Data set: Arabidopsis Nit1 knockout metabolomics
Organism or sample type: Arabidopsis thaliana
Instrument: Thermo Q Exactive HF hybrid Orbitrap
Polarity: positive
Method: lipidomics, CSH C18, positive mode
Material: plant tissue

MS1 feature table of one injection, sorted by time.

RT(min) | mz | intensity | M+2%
10.12 | 299.2737 | 1.8e6 | -
10.12 | 339.3052 | 1.0e6 | -
10.12 | 747.6086 | 9.9e5 | 25
10.12 | 245.2268 | 8.1e5 | -
10.12 | 739.5804 | 6.9e5 | -
10.12 | 191.1796 | 6.9e5 | -
10.12 | 177.1641 | 6.7e5 | -
10.12 | 149.1327 | 5.5e5 | -
10.12 | 193.1955 | 5.3e5 | -
10.14 | 141.0006 | 4.5e6 | -
10.15 | 1027.8466 | 7.6e5 | 40
10.15 | 994.8906 | 7.4e5 | -
10.16 | 160.0759 | 9.6e5 | -
10.18 | 214.1057 | 5.7e5 | -
10.19 | 681.6343 | 2.4e6 | 15
10.21 | 754.7296 | 3.9e6 | 15
10.21 | 759.6851 | 2.7e6 | 16
10.21 | 413.2668 | 2.6e6 | 3
10.21 | 950.8188 | 2.1e6 | 29
10.21 | 209.0812 | 1.9e6 | -
10.21 | 191.0706 | 1.5e6 | -
10.21 | 1019.7843 | 1.5e6 | 34
10.21 | 425.8021 | 1.0e6 | -
10.21 | 955.7749 | 8.6e5 | -
10.21 | 964.8500 | 7.2e5 | 44
10.21 | 691.6008 | 6.9e5 | -
10.21 | 1006.8605 | 6.7e5 | -
10.21 | 167.0341 | 6.7e5 | -
10.21 | 719.6931 | 6.6e5 | -
10.21 | 216.9231 | 6.5e5 | -
10.21 | 747.6819 | 6.3e5 | -
10.21 | 796.7405 | 6.0e5 | -
10.21 | 279.1415 | 5.8e5 | -
10.21 | 669.6188 | 5.3e5 | -
10.21 | 697.6289 | 5.3e5 | -
10.22 | 795.7365 | 6.9e5 | -
10.24 | 956.7769 | 5.8e5 | -
10.25 | 214.0804 | 1.7e6 | -
10.27 | 999.8119 | 1.4e6 | 24
10.27 | 749.6240 | 7.4e5 | 9
10.27 | 930.7615 | 5.1e5 | -
10.27 | 994.8582 | 3.5e6 | 26
10.27 | 675.6094 | 1.7e6 | -
10.27 | 814.7449 | 7.1e5 | -
10.32 | 845.7162 | 2.8e6 | 16
10.32 | 173.1556 | 2.4e6 | -
10.32 | 173.1604 | 1.7e6 | -
10.32 | 161.1326 | 1.4e6 | -
10.32 | 173.4064 | 1.3e6 | -
10.32 | 710.6818 | 1.2e6 | -
10.32 | 299.2737 | 1.2e6 | -
10.32 | 243.2110 | 1.1e6 | -
10.32 | 175.1484 | 9.9e5 | -
10.32 | 1071.9852 | 9.9e5 | 36
10.32 | 173.4112 | 9.6e5 | -
10.32 | 135.1170 | 8.0e5 | -
10.32 | 247.2426 | 6.6e5 | -
10.32 | 189.1641 | 6.5e5 | -
10.32 | 720.6664 | 6.4e5 | -
10.32 | 562.5353 | 6.1e5 | -
10.32 | 784.5485 | 5.5e5 | -
10.32 | 325.2896 | 5.4e5 | -
10.32 | 313.2896 | 5.2e5 | -
10.32 | 174.3943 | 5.1e5 | -
10.32 | 229.1956 | 5.0e5 | -
10.32 | 532.4401 | 5.0e5 | -
10.32 | 257.2267 | 1.4e6 | -
10.32 | 713.5641 | 1.4e6 | 27
10.32 | 1005.8050 | 1.1e6 | 18
10.32 | 285.2580 | 1.1e6 | -
10.32 | 327.3048 | 8.5e5 | -
10.32 | 271.2424 | 8.2e5 | -
10.32 | 755.5482 | 5.9e5 | -
10.32 | 747.6820 | 5.7e5 | -
10.32 | 304.2101 | 5.6e5 | -
10.32 | 719.6473 | 5.2e5 | -
10.33 | 297.2581 | 1.4e6 | -
10.33 | 147.1170 | 1.1e6 | -
10.35 | 160.0230 | 6.6e5 | -
10.36 | 666.6190 | 9.7e5 | -
10.36 | 808.5498 | 9.0e5 | 11
10.36 | 205.1955 | 7.6e5 | -
10.36 | 404.7784 | 6.0e5 | -
10.36 | 203.1797 | 1.8e6 | -
10.36 | 191.1795 | 1.3e6 | -
10.36 | 369.3523 | 1.1e6 | -
10.36 | 367.3363 | 9.1e5 | -
10.36 | 217.1952 | 8.3e5 | -
10.40 | 848.7716 | 5.1e6 | 18
10.41 | 411.4004 | 7.3e5 | -
10.41 | 853.7270 | 1.8e6 | 20
10.42 | 879.7427 | 2.3e6 | 23
10.42 | 477.4463 | 2.2e6 | 8
10.42 | 750.7135 | 2.0e6 | 17
10.42 | 755.6691 | 8.8e5 | 17
10.43 | 413.2668 | 2.1e6 | -
10.43 | 836.7295 | 1.1e6 | 21
10.45 | 302.1449 | 1.2e6 | -
10.46 | 992.8837 | 9.0e5 | 29
10.47 | 920.8598 | 6.7e5 | 30
